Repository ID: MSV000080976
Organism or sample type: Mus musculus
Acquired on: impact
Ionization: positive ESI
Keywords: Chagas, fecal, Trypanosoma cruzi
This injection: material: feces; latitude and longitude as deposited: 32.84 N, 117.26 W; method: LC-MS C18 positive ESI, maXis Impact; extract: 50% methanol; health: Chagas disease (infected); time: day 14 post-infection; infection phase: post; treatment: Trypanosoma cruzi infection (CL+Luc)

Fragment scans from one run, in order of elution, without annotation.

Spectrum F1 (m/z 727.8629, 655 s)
# mass,int
725.490,999
725.245,817
447.293,685
446.287,683
175.137,659
117.095,599
505.337,561
724.991,542
475.310,507
621.420,507

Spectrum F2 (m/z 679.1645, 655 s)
# mass,int
677.461,999
677.412,900
467.312,697
447.295,674
460.304,667
389.255,632
438.288,631
402.263,626
431.282,620
117.095,613

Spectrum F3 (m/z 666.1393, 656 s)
# mass,int
447.294,999
621.419,836
505.336,779
563.378,703
389.253,624
467.310,615
438.291,583
409.270,552
496.331,490
380.249,452

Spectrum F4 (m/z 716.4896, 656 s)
# mass,int
716.490,999
714.233,94
714.484,64
117.095,55
713.980,54
482.316,52
511.337,52
709.471,48
714.737,48
453.294,46

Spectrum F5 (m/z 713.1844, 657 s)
# mass,int
117.095,999
447.294,919
467.310,811
679.459,762
563.377,722
409.269,716
482.315,692
175.135,677
438.292,673
505.335,671

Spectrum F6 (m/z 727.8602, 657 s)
# mass,int
725.489,999
725.242,963
117.095,796
447.294,752
724.990,694
505.336,626
438.290,607
417.268,601
475.305,583
533.348,581

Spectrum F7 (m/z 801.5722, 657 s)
# mass,int
467.311,999
795.542,902
496.329,867
117.095,799
438.290,737
679.462,689
737.502,677
175.135,674
525.349,669
621.419,632

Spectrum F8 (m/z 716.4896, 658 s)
# mass,int
716.490,999
714.234,71
714.485,67
117.095,59
713.986,54
679.464,52
438.289,51
482.316,49
505.335,48
447.294,48

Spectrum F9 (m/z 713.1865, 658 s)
# mass,int
117.094,999
453.296,768
438.289,765
679.460,739
709.471,728
424.275,728
409.269,723
482.315,679
175.137,669
467.308,665

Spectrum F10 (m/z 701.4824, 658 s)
# mass,int
701.480,999
438.290,90
447.294,86
117.096,85
175.137,78
402.262,78
505.337,77
563.382,77
433.279,73
467.310,73

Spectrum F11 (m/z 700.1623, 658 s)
# mass,int
697.141,999
696.810,899
698.454,714
117.094,709
679.460,676
697.477,661
447.295,625
438.295,610
460.305,579
467.310,569

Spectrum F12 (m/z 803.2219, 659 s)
# mass,int
803.223,999
438.291,137
467.313,136
525.352,134
447.294,125
496.333,114
737.502,107
467.812,97
117.095,96
409.269,96

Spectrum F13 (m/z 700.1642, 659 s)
# mass,int
117.095,999
447.298,919
175.137,771
697.146,702
431.284,682
433.280,663
621.422,646
438.291,635
505.338,634
679.458,614

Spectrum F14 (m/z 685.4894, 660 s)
# mass,int
682.468,999
682.136,579
682.802,576
683.137,271
667.794,183
683.471,142
667.458,141
682.210,107
447.297,95
389.256,84

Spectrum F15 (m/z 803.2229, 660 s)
# mass,int
803.226,999
467.312,152
496.333,146
438.293,145
525.355,124
409.271,110
779.869,99
795.547,99
554.377,99
117.095,95

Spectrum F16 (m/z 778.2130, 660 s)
# mass,int
117.096,999
175.137,812
157.126,758
774.858,752
775.196,636
233.177,610
447.298,509
774.532,495
737.504,494
99.084,486

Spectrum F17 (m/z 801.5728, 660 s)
# mass,int
496.335,999
438.290,847
525.352,830
779.868,787
467.313,755
117.095,723
175.138,639
679.466,638
780.200,636
737.506,623

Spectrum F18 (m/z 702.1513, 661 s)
# mass,int
702.152,999
431.283,91
117.096,91
447.296,90
679.465,87
467.313,85
460.304,79
409.270,78
621.420,77
433.282,77

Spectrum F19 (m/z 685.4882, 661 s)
# mass,int
682.469,999
682.805,558
682.133,511
683.137,280
447.296,262
505.338,238
679.463,238
621.420,204
409.272,193
467.312,189

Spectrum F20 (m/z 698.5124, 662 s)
# mass,int
117.095,999
447.295,896
438.289,828
409.271,825
431.283,823
389.252,806
467.312,803
679.463,757
489.326,746
563.376,739

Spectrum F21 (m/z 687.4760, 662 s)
# mass,int
687.476,999
447.297,169
679.464,164
667.794,162
438.292,159
467.314,152
409.271,139
496.335,135
525.354,130
621.421,130

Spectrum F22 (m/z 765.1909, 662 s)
# mass,int
765.192,999
117.096,67
468.302,58
438.291,43
175.137,43
497.328,42
447.293,40
563.380,40
409.271,40
410.260,38

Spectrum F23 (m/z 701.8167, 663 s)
# mass,int
701.816,999
431.283,58
447.296,54
438.290,53
489.325,53
117.095,51
460.304,50
409.270,49
679.463,47
467.314,46

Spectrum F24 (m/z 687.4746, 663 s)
# mass,int
687.476,999
467.313,150
438.292,148
679.463,135
447.295,132
496.335,128
505.337,125
409.271,123
621.422,116
563.377,113

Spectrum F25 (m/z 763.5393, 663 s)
# mass,int
117.095,999
761.766,787
447.295,706
175.137,638
99.084,619
737.503,617
438.289,599
760.514,575
760.184,574
761.520,552

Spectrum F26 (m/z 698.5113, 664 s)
# mass,int
696.715,999
117.095,974
447.295,889
489.325,863
409.270,822
460.306,791
621.418,783
505.336,740
696.466,738
679.465,735

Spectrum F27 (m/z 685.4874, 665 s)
# mass,int
447.296,999
679.463,897
505.336,874
563.378,781
438.291,780
389.253,779
409.271,741
621.418,738
117.095,712
467.311,658

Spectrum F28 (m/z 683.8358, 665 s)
# mass,int
438.292,999
447.296,944
679.462,932
681.467,892
563.378,863
621.421,863
681.217,855
409.271,844
505.337,817
467.312,781

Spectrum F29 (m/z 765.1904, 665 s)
# mass,int
765.190,999
117.095,61
468.305,55
497.324,54
447.294,51
526.340,45
737.504,43
496.329,41
739.482,41
175.137,40

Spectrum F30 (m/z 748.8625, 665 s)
# mass,int
745.840,999
117.095,980
745.507,785
175.136,767
475.311,613
746.172,594
746.505,570
157.127,554
621.419,537
447.293,532

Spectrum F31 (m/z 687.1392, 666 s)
# mass,int
687.139,999
447.295,100
679.461,89
438.291,83
467.311,77
505.334,75
621.418,74
389.253,72
563.378,68
409.270,66

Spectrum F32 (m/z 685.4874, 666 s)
# mass,int
447.295,999
679.460,913
505.336,876
621.420,816
467.310,781
438.292,751
563.378,746
389.253,735
409.270,700
117.095,616

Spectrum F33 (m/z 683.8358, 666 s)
# mass,int
447.294,999
679.462,857
621.420,787
681.215,779
505.336,773
389.253,742
438.292,734
681.462,720
409.270,715
467.311,715

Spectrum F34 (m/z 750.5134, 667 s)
# mass,int
750.514,999
117.095,57
446.290,52
475.310,49
737.501,48
438.291,44
175.135,43
504.330,42
563.377,42
621.420,42

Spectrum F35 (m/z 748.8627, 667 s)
# mass,int
117.095,999
175.136,821
447.295,661
505.333,585
737.500,579
563.378,576
679.463,570
417.269,558
695.455,555
621.420,528

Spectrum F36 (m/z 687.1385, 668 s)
# mass,int
687.139,999
679.460,85
467.311,82
447.295,82
438.290,79
621.419,77
505.336,68
409.269,66
496.333,63
389.253,62

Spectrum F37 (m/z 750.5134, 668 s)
# mass,int
750.512,999
117.095,75
475.311,56
446.288,54
505.336,52
447.294,47
438.290,45
175.137,44
679.463,43
737.502,43

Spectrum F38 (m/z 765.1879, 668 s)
# mass,int
765.189,999
497.324,58
117.096,57
439.281,47
555.365,47
410.260,45
526.345,42
175.136,41
621.418,41
496.334,40

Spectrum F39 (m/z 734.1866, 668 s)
# mass,int
731.167,999
117.095,771
731.496,721
730.837,689
424.276,605
175.137,536
453.295,526
482.316,480
679.464,478
505.335,470

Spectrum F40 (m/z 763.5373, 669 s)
# mass,int
117.094,999
737.493,902
175.136,901
157.126,848
468.302,833
447.294,796
409.267,781
496.330,747
679.458,690
761.513,655

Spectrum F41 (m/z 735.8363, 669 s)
# mass,int
735.836,999
117.095,65
438.289,64
453.296,64
511.335,57
679.458,56
447.294,54
467.308,51
505.335,51
389.252,51

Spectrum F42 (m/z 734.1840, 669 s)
# mass,int
117.094,999
731.166,950
175.136,934
467.311,872
438.289,842
687.141,783
505.337,765
621.419,758
447.294,753
453.297,731

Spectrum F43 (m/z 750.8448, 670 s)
# mass,int
750.847,999
117.095,78
533.351,71
679.458,70
504.330,70
467.311,67
447.294,66
389.251,61
388.244,60
417.264,60

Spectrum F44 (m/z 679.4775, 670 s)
# mass,int
447.294,999
117.095,772
505.334,747
563.375,701
621.419,614
389.251,556
175.136,504
467.312,502
496.333,484
677.466,480

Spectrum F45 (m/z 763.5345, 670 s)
# mass,int
117.095,999
761.762,995
438.286,965
737.500,929
175.136,792
762.014,737
439.280,708
157.126,679
99.084,656
496.326,633

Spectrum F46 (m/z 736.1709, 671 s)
# mass,int
736.171,999
467.312,78
482.316,76
453.294,75
511.335,73
424.277,72
496.331,65
117.095,64
447.294,62
438.290,60

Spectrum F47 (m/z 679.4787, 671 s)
# mass,int
447.295,999
505.335,822
389.254,810
117.094,796
621.420,704
563.379,643
175.137,522
409.270,512
438.290,466
467.313,464

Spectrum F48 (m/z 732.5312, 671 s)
# mass,int
453.295,999
447.295,900
728.994,845
482.318,811
117.095,808
505.335,748
679.462,747
175.138,739
424.274,679
438.289,679

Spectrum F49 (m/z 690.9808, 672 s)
# mass,int
687.473,999
687.808,630
688.143,234
687.138,232
688.474,97
686.806,32
688.808,23
688.219,21
687.969,14
175.137,13

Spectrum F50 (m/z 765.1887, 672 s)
# mass,int
765.189,999
99.084,64
737.500,60
447.293,60
526.344,59
117.095,59
762.014,59
467.310,58
468.300,56
157.126,53

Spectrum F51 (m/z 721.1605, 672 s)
# mass,int
721.160,999
117.094,87
717.989,78
701.479,76
409.268,76
175.136,75
460.304,74
447.295,72
717.737,71
467.310,69

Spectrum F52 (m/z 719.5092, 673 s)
# mass,int
716.491,999
716.829,645
716.154,496
717.493,417
717.156,399
117.094,365
701.478,329
447.295,324
505.338,288
717.993,281

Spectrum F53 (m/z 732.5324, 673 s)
# mass,int
117.095,999
389.252,944
482.316,934
453.295,883
467.310,882
438.289,800
447.294,799
424.275,762
679.458,759
175.137,750

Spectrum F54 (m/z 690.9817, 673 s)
# mass,int
687.472,999
687.807,624
687.138,226
688.141,221
688.474,98
686.805,26
688.221,22
688.813,19
687.965,18
674.701,14

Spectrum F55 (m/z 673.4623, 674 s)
# mass,int
670.458,999
670.204,746
670.709,578
669.950,525
670.955,313
671.200,254
563.378,178
117.095,177
175.135,172
505.336,164

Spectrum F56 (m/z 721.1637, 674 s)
# mass,int
721.163,999
117.095,69
431.281,62
460.305,59
447.297,59
717.990,56
438.290,54
679.466,51
489.322,51
467.312,50

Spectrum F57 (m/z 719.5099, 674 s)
# mass,int
716.492,999
717.989,771
117.095,666
621.420,619
716.827,605
717.742,584
402.267,572
389.254,566
175.138,554
717.493,547

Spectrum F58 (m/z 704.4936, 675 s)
# mass,int
701.815,999
701.480,835
702.150,721
702.484,387
702.976,170
686.806,166
702.821,115
687.138,111
447.293,98
117.096,83

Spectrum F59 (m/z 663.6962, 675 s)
# mass,int
663.694,999
226.954,140
438.289,119
117.095,107
660.190,104
186.127,101
525.353,94
496.331,88
504.328,88
409.266,85

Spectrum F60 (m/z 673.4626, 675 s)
# mass,int
670.456,999
670.208,909
669.951,447
670.706,440
670.950,289
671.203,170
175.136,160
621.417,138
87.048,130
389.250,130

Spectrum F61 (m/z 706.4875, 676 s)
# mass,int
706.489,999
687.141,241
686.808,209
703.229,138
703.481,136
687.482,120
447.297,115
703.729,112
679.466,101
702.983,95

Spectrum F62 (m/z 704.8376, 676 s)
# mass,int
701.818,999
702.152,665
701.483,600
702.486,393
703.228,308
702.980,247
686.807,231
687.145,226
447.298,171
438.291,162

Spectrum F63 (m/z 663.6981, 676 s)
# mass,int
663.696,999
525.359,93
117.095,88
660.193,85
417.267,78
380.248,77
438.288,72
467.312,70
87.050,69
554.372,69

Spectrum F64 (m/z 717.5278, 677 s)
# mass,int
438.295,999
117.096,975
431.284,871
489.328,832
409.268,813
447.296,780
402.265,768
607.404,723
467.314,680
433.281,672

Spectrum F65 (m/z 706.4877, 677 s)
# mass,int
706.488,999
686.809,105
447.295,95
687.143,92
438.293,85
496.334,84
679.463,82
389.255,80
703.477,78
467.313,78

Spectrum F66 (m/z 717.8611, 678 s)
# mass,int
117.096,999
489.327,971
402.262,938
447.295,925
175.137,898
460.306,892
409.269,873
467.315,854
389.257,804
431.281,798

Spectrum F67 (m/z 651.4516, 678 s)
# mass,int
649.191,999
649.436,832
648.442,733
648.932,697
504.322,544
649.679,485
453.293,468
526.343,421
475.310,411
497.320,396

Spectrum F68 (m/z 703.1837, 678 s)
# mass,int
701.481,999
447.295,682
467.313,639
496.336,637
438.292,635
409.271,597
389.255,576
505.338,480
679.464,467
621.422,466

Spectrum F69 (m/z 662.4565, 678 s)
# mass,int
659.452,999
117.096,802
659.203,788
226.956,722
505.328,700
554.382,668
658.954,658
438.293,620
409.271,572
447.291,550

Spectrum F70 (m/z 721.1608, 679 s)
# mass,int
721.160,999
489.321,59
438.290,55
460.304,50
447.292,48
496.332,48
431.282,46
117.095,46
467.311,45
409.268,44

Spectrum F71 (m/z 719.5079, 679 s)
# mass,int
717.735,999
447.293,884
431.281,882
117.094,866
717.984,854
433.277,811
460.303,783
489.323,739
679.458,729
467.310,693

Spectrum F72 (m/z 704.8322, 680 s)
# mass,int
447.292,999
496.330,946
467.309,930
438.290,910
563.376,889
679.459,839
409.268,831
701.813,802
621.418,774
505.335,751

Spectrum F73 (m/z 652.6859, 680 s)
# mass,int
652.686,999
519.336,69
373.241,48
526.345,48
649.429,47
649.179,44
541.356,43
117.094,42
463.290,41
482.314,40

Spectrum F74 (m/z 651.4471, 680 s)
# mass,int
648.436,999
649.174,919
649.419,843
475.304,729
175.135,725
425.270,721
648.930,695
417.271,674
133.090,670
649.691,666

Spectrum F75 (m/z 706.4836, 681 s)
# mass,int
706.484,999
467.310,85
438.289,83
447.293,78
679.459,76
409.268,76
621.417,70
389.251,68
563.374,66
505.335,64

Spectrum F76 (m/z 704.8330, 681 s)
# mass,int
447.292,999
679.457,934
505.334,884
438.289,870
467.308,861
621.416,861
563.375,791
496.330,786
409.268,779
389.252,753

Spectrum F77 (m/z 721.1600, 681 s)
# mass,int
721.159,999
489.321,55
460.304,50
438.288,49
409.269,48
717.982,46
679.457,45
447.292,43
717.733,42
117.094,41

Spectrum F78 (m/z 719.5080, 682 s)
# mass,int
717.736,999
717.483,674
717.987,660
679.459,584
467.311,574
431.280,573
175.136,557
117.094,535
665.441,495
460.299,495

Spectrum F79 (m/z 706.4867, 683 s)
# mass,int
706.487,999
438.290,78
467.311,77
409.270,74
679.461,74
447.295,69
563.377,63
621.419,62
496.331,61
505.337,58

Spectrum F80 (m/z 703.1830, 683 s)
# mass,int
447.295,999
467.310,889
679.462,877
438.291,870
409.269,822
621.419,768
389.253,741
563.378,715
496.332,701
505.336,695

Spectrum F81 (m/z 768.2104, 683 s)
# mass,int
447.294,999
117.095,786
737.506,746
446.286,726
533.352,680
175.137,659
563.379,654
505.337,645
438.292,546
475.310,527

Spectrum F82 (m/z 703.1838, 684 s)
# mass,int
438.292,999
467.312,942
447.295,885
409.271,860
496.332,845
389.253,818
621.420,816
679.462,811
505.337,801
563.379,722

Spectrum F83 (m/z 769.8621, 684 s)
# mass,int
769.862,999
117.095,53
175.137,43
438.291,42
505.338,42
679.462,38
563.382,38
409.268,38
737.505,37
504.329,36

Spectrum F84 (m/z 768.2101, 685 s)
# mass,int
117.095,999
447.293,838
175.137,764
475.307,752
765.520,648
409.272,644
505.336,644
621.423,627
417.267,615
467.310,612

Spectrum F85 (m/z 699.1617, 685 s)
# mass,int
447.296,999
117.095,964
679.459,836
409.270,772
438.294,750
505.335,738
563.379,712
175.137,705
621.420,681
467.313,672

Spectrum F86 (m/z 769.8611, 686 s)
# mass,int
769.861,999
475.310,58
117.096,54
417.266,50
504.328,48
446.285,48
467.312,46
737.506,46
409.270,45
505.337,43

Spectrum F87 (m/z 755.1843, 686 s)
# mass,int
755.186,999
706.152,59
467.311,55
453.296,53
117.094,51
482.319,46
505.339,45
438.294,43
424.279,42
511.339,42

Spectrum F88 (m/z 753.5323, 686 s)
# mass,int
750.516,999
706.485,826
438.290,682
117.095,662
447.294,570
175.137,526
737.501,509
750.759,500
706.152,499
751.013,484

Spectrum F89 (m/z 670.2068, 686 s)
# mass,int
670.209,999
666.709,303
667.205,234
666.955,192
667.451,178
226.955,95
667.694,94
554.372,85
467.313,81
409.272,77

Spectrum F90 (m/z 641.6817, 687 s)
# mass,int
641.680,999
87.049,60
380.244,60
389.245,52
409.269,46
177.115,41
447.295,41
380.752,38
621.414,36
375.241,36

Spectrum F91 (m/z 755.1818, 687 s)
# mass,int
755.184,999
482.316,61
438.288,59
409.267,49
540.355,49
117.095,49
737.500,46
505.333,45
511.334,45
395.254,39

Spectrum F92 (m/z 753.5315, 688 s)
# mass,int
750.510,999
453.295,716
424.276,693
706.482,683
117.095,655
482.318,631
511.335,607
186.128,605
750.758,593
709.472,580

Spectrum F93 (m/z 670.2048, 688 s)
# mass,int
670.206,999
667.449,250
667.198,237
666.709,212
666.948,205
667.951,118
667.698,113
666.463,95
226.955,86
496.330,73

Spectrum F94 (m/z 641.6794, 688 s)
# mass,int
641.678,999
447.293,50
525.354,46
467.814,45
505.318,39
133.087,37
117.096,37
497.320,35
313.199,34
460.806,34

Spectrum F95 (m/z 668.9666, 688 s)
# mass,int
666.207,999
665.957,743
666.457,710
666.949,648
667.199,550
667.448,534
666.707,371
226.955,198
467.310,169
496.334,152

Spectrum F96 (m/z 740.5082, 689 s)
# mass,int
740.510,999
720.826,138
721.161,130
409.269,95
467.309,87
737.507,84
175.136,83
117.094,80
721.492,80
621.414,73

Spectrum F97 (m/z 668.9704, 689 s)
# mass,int
666.461,999
666.949,980
666.209,961
667.449,958
667.198,915
665.958,679
666.708,536
226.956,167
496.332,165
554.381,159

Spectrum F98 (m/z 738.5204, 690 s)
# mass,int
735.841,999
735.497,955
736.170,596
736.506,563
117.095,447
525.354,354
175.137,349
467.311,339
621.419,329
389.252,307

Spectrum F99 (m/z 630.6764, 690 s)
# mass,int
630.673,999
226.956,277
158.968,158
525.349,126
431.279,90
447.294,81
554.372,75
496.332,68
157.127,61
90.983,58

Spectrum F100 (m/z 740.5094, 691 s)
# mass,int
740.510,999
737.502,85
117.095,68
721.160,66
460.303,58
409.268,56
402.263,55
489.322,55
433.281,55
720.832,54

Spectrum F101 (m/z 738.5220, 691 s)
# mass,int
735.504,999
735.836,950
117.095,703
736.176,634
460.307,610
496.333,567
736.500,566
431.283,519
467.309,513
736.738,499

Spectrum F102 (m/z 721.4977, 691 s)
# mass,int
721.498,999
717.990,329
718.237,259
717.740,228
718.485,162
467.310,145
438.287,145
87.049,142
409.271,130
117.095,125

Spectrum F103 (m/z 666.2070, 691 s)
# mass,int
666.208,999
663.694,326
226.954,314
663.447,284
663.946,269
554.377,241
467.313,208
525.350,174
447.293,160
664.199,147

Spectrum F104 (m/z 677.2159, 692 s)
# mass,int
677.214,999
674.698,499
675.451,498
674.956,436
117.094,415
496.335,361
674.457,312
467.310,301
554.371,301
417.269,291

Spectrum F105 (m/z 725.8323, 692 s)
# mass,int
725.832,999
706.151,370
706.484,369
706.821,206
467.313,136
438.289,120
447.294,116
707.157,92
525.352,89
409.269,78

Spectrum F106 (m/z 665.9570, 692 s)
# mass,int
665.958,999
226.953,403
663.694,379
663.946,370
663.448,313
664.203,304
554.373,289
467.309,275
583.391,267
525.355,248

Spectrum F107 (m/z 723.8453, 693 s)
# mass,int
721.161,999
720.826,930
721.496,679
721.827,356
706.485,269
706.148,170
467.313,163
722.168,156
438.293,146
87.048,131

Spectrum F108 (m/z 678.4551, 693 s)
# mass,int
678.451,999
675.451,138
496.334,132
525.353,115
117.094,101
99.085,99
675.950,98
467.306,97
409.266,93
555.362,84

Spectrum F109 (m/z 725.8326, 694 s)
# mass,int
725.833,999
706.486,174
706.151,142
467.310,120
409.268,101
447.294,94
706.824,84
438.291,83
117.095,81
496.329,74

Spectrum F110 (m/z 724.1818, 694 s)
# mass,int
721.161,999
720.826,727
721.493,609
721.831,372
706.484,304
706.149,282
447.291,275
438.288,270
679.460,265
467.310,261

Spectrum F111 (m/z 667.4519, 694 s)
# mass,int
667.446,999
226.954,184
438.290,178
467.314,136
417.265,130
554.369,120
496.329,116
158.967,110
409.269,108
117.095,106

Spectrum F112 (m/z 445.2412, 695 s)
# mass,int
445.243,999
399.239,254
443.337,191
400.238,120
176.068,96
341.190,88
318.054,49
158.966,48

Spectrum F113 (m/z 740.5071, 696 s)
# mass,int
740.507,999
438.291,54
460.302,50
737.500,46
409.266,45
489.320,44
467.309,44
431.282,42
518.340,41
496.330,40

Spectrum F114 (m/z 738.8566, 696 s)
# mass,int
467.309,999
117.095,959
447.293,946
621.417,850
409.268,769
438.288,740
489.322,734
505.335,665
518.342,662
525.352,645

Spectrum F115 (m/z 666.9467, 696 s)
# mass,int
666.946,999
226.953,145
554.370,140
467.312,139
409.268,128
496.325,123
438.289,122
612.411,120
525.850,115
663.944,108

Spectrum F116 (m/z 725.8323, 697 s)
# mass,int
725.831,999
438.290,101
496.331,84
467.310,82
409.269,75
447.295,75
505.334,72
679.458,58
525.351,58
380.248,58

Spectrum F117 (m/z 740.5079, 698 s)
# mass,int
740.508,999
460.302,48
737.499,48
402.263,45
117.095,44
467.310,41
489.323,40
175.135,40
409.267,39
518.345,38

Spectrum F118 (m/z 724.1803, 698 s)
# mass,int
438.290,999
467.311,995
447.293,972
409.269,940
496.333,932
621.418,844
679.462,804
525.354,778
505.334,738
389.251,682
